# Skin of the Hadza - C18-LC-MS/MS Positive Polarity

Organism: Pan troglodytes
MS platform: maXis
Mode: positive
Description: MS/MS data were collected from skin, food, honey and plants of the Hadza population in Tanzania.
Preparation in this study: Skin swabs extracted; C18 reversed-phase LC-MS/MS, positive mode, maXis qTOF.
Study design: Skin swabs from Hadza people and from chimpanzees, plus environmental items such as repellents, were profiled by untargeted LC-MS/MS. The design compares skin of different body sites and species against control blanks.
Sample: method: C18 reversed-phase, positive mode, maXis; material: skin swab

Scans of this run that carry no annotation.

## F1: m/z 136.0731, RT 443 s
strong (>30%): 117.958 118.070 118.964 136.073

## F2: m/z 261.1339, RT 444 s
strong (>30%): 261.131
medium (5-30%): 164.921 184.099 186.112 188.881 192.941 215.094 236.990
weak (<5%): 114.050 221.895

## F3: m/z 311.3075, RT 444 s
strong (>30%): 162.099 293.217 309.287 311.308
medium (5-30%): 101.045 143.115 157.126 196.107 253.999 266.288

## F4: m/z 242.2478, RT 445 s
strong (>30%): 85.101 98.922 99.118 100.118 113.130 125.042 130.101 213.122 226.185 238.197

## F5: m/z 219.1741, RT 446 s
strong (>30%): 90.976 101.059 136.087 150.069 161.098 176.101 177.127 178.129 184.904 219.171

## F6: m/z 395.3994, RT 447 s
strong (>30%): 225.257 233.009 243.085 250.182 297.172 320.234 331.214 350.371 393.383 395.401

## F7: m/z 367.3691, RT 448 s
strong (>30%): 172.100 235.202 254.096 337.218 365.313 367.369
medium (5-30%): 82.026 227.081 295.311 337.280

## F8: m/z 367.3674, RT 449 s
strong (>30%): 97.103 123.122 128.958 141.968 161.140 172.103 299.160 322.911 327.241 348.296

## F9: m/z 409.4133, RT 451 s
strong (>30%): 95.084 123.115 210.188 230.092 233.236 366.200 369.781 377.336 407.168 409.411

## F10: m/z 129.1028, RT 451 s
strong (>30%): 129.100
medium (5-30%): 87.714

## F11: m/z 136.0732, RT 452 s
strong (>30%): 136.073
medium (5-30%): 135.088 136.112

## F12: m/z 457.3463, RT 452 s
strong (>30%): 457.346
medium (5-30%): 125.034 129.138 249.876 287.965 294.943 343.890 345.240 427.229 455.320
